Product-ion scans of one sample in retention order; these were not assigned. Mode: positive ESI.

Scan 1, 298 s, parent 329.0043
80.974/47;98.985/999;174.992/338;176.987/244;247.004/14;251.001/170;252.997/333;253.027/15;262.985/11;268.934/19;269.042/11;270.138/11;312.280/20;329.004/823

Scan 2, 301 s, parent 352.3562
88.113/999;223.115/795;232.018/405;279.082/889

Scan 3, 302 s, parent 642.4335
105.070/99;129.056/17;249.115/23;265.105/12;385.281/36;385.294/15;456.932/16;505.348/89;505.375/47;625.322/28;625.401/999;642.434/650

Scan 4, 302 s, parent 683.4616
59.068/39;500.500/27;579.197/44;622.189/15;622.315/15;623.178/15;623.231/91;623.314/252;623.347/50;683.453/999

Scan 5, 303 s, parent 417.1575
147.019/41;147.114/68;223.057/52;229.009/42;252.939/52;271.204/57;279.114/56;296.973/60;335.139/60;335.173/108;357.253/116;361.099/117;387.272/55;417.158/999

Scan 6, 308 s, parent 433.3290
57.073/47;71.088/130;85.104/137;127.146/30;129.085/39;141.169/52;149.024/424;275.161/79;289.180/99;293.170/20;350.223/29;389.048/23;391.238/31;433.334/999

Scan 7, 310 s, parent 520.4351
88.113/714;102.126/122;184.062/50;184.076/53;371.102/210;391.209/73;413.262/63;428.344/48;443.258/49;447.258/115;460.380/63;503.327/472;503.358/44;520.431/999

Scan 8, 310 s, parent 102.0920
58.068/21;60.047/999;60.083/157;74.098/13;102.092/584

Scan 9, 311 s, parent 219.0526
54.988/64;71.954/35;98.976/999;99.008/18;133.097/13;158.904/13;158.995/168;159.032/237;159.063/18;161.133/15;203.145/20;219.053/32

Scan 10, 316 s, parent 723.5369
146.984/6;500.483/7;540.474/175;664.465/246;723.535/999

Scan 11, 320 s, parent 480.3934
88.114/999;89.116/440;272.009/61;281.052/46;297.081/38;372.972/57;399.362/29;414.263/37;419.945/60;445.352/62;445.379/97;463.358/48;463.381/281;480.390/924

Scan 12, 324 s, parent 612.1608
191.005/18;207.033/156;223.060/209;266.999/56;281.048/999;297.082/436;299.066/31;355.068/689;371.102/79;373.081/39;530.243/18;547.178/25;595.127/212;612.163/719

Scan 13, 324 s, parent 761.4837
219.173/478;519.194/38;520.202/102;575.494/108;576.255/60;576.502/999;576.543/69;614.168/35;614.196/64;632.332/268;688.387/183;744.431/51;744.456/62;744.485/37

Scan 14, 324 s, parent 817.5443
163.110/22;203.140/19;217.157/128;219.173/659;260.166/74;346.172/178;470.233/22;508.265/21;564.341/566;632.331/201;688.390/229;744.458/176;782.506/218;817.541/999

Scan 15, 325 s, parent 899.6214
100.110/24;453.329/56;455.169/19;457.192/85;543.198/31;603.328/43;615.481/22;619.258/22;627.519/66;639.488/33;665.501/23;839.466/64;839.502/51;899.621/999

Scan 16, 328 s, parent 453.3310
102.127/5;187.036/147;420.360/43;435.365/33;436.386/11;453.332/999

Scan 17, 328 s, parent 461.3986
131.086/15;149.135/33;165.090/121;177.090/254;205.124/38;327.236/97;383.378/131;401.359/108;429.358/153;429.379/236;461.395/999

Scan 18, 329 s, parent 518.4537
88.113/260;431.353/131;518.456/999

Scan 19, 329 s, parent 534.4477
88.112/999;474.278/44

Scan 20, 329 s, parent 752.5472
146.981/95;547.471/210;569.454/745;693.443/999;750.114/53

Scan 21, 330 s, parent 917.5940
219.175/254;468.203/96;469.378/234;470.368/259;471.365/147;524.271/123;524.295/57;631.319/250;693.433/67;752.528/70;770.532/123;855.459/62;900.501/63;917.605/999

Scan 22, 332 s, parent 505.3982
59.062/999;271.136/41;470.359/180;470.375/485;505.403/391

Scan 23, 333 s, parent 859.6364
301.140/13;411.953/11;413.264/999;469.323/63;469.359/136;752.516/17;753.531/11;859.632/466

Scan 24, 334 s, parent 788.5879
184.073/143;601.518/39;601.540/26;602.518/112;603.525/503;730.535/999;732.935/12;788.588/212

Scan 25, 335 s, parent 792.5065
184.072/47;310.272/71;339.287/62;339.302/31;385.271/244;408.255/34;409.178/29;431.211/21;490.297/25;603.526/184;603.563/21;607.490/30;775.542/54;792.517/999

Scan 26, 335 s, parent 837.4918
339.293/6;547.469/15;569.445/26;569.474/15;651.527/36;651.547/8;652.534/318;693.417/12;693.444/48;693.478/11;752.515/420;777.397/11;793.500/19;837.499/999

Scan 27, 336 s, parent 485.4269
59.062/310;101.058/10;172.979/53;341.246/37;453.229/85;467.336/43;468.344/43;485.432/999

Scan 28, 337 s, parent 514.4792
57.082/46;88.114/635;100.108/30;115.044/133;199.100/100;328.209/37;329.212/106;353.276/76;367.317/78;413.269/216;469.384/66;479.423/44;497.464/45;514.474/999

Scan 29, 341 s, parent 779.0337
146.980/123;573.464/35;573.487/64;574.489/133;590.497/22;595.466/759;596.475/855;617.175/53;719.460/793;720.459/999;776.069/22;777.020/31;779.036/174

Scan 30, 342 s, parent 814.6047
184.072/113;625.519/14;629.535/13;756.549/999;814.601/203

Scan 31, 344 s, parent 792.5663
184.072/273;337.274/157;339.289/999;341.302/154;385.274/26;601.515/48;603.523/48;651.521/34;705.578/77;739.516/46;739.547/29;757.529/147;775.548/316;779.538/54

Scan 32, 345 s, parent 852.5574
69.045/11;645.409/9;645.435/30;647.505/9;669.481/154;725.545/10;765.546/14;790.921/14;792.480/10;793.466/116;793.502/25;806.578/7;849.822/11;852.553/999

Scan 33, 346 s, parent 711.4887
59.062/28;59.067/10;528.517/39;652.500/164;652.549/44;711.489/999

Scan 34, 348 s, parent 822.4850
579.537/115;637.523/11;725.558/39;759.525/12;762.476/25;764.569/33;792.479/6;792.530/28;807.579/9;822.480/999

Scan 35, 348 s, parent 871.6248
88.113/382;184.074/276;621.481/169;725.545/503;725.598/137;726.538/137;727.554/641;756.579/187;784.573/856;784.605/238;810.527/97;811.469/999;811.516/97;841.438/148

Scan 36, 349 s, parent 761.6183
184.073/248;186.074/17;219.175/16;502.329/20;621.923/11;702.456/24;703.575/999;725.552/11;744.534/20;756.538/16

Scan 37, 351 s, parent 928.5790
341.311/15;651.532/999;804.549/13;911.542/40;911.570/117

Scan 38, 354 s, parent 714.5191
184.072/993;219.177/34;502.324/32;573.486/999;599.502/201;697.451/36;697.480/48

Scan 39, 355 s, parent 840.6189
184.072/111;627.522/11;651.542/10;653.525/12;655.557/35;782.565/999

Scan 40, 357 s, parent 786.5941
184.073/109;186.078/19;601.515/133;603.461/32;645.477/25;645.492/11;727.463/32;727.499/12;728.550/15;730.542/25;743.448/13;768.578/15;784.107/12;786.587/999

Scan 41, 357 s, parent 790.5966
184.074/70;603.535/136;604.537/177;605.541/999;732.552/382

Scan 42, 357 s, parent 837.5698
341.298/10;651.533/115;652.536/999;820.551/12

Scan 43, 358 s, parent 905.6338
341.304/41;342.305/30;627.531/172;628.534/999;888.565/207

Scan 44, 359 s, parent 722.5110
163.115/60;184.089/38;335.257/274;337.270/215;386.254/312;388.255/74;581.493/224;722.503/999

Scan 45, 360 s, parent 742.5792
184.073/586;185.076/122;186.077/52;599.497/94;600.510/140;601.509/999;732.554/66

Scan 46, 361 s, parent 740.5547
184.073/184;263.238/6;502.326/9;599.502/569;740.547/999

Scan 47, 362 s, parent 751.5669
476.315/8;566.528/5;568.503/142;599.488/8;692.498/198;749.153/8;751.566/999

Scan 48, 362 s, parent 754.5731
146.982/113;549.487/265;571.467/713;695.459/999

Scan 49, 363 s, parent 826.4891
341.304/85;459.216/14;627.532/999;739.459/135

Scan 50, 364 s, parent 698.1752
498.175/13;521.133/114;521.162/23;550.188/12;593.156/16;594.167/183;636.154/18;638.157/999;656.159/50;681.459/17;698.178/499

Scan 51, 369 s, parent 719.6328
125.000/31;184.074/999;185.076/313;186.078/130;701.583/45;717.308/30

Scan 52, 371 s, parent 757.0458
184.074/999;603.508/305;757.055/769

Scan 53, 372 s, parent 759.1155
86.098/29;125.000/71;166.062/14;184.073/999;185.076/182;496.338/20;497.340/12;756.151/25;757.151/64

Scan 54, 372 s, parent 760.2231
86.098/19;125.000/45;184.073/999;185.076/385;186.077/153;758.142/85

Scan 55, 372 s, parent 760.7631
86.098/26;125.000/70;184.073/999;185.076/537;186.077/278;497.340/18;498.343/17;758.148/128

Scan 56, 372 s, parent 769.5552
146.981/15;184.072/233;185.076/21;478.322/12;502.327/41;575.504/40;597.488/86;721.477/138;722.476/40;758.565/999;759.566/175

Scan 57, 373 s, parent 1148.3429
184.072/84;502.323/13;597.475/23;597.492/21;721.474/90;722.486/14;758.564/777;759.570/122;772.580/30;780.550/999;780.732/12;781.550/159;1145.140/22;1148.331/286

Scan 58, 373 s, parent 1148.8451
184.073/78;597.479/59;598.482/15;721.470/66;722.490/30;758.561/738;759.570/395;760.570/37;780.548/999;780.650/20;781.550/661;782.554/47;1020.695/32;1148.834/631

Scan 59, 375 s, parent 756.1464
125.000/29;184.072/999;185.078/52

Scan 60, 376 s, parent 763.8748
184.072/19;253.253/10;327.289/15;340.285/12;577.686/12;579.532/999;623.501/35

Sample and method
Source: Homo sapiens
Material: plasma
Title: Metabolomics Workbench ST000708 - GNPS - Metabolic effects of weight reduction of very low energy diet vs dietary counseling
Keywords: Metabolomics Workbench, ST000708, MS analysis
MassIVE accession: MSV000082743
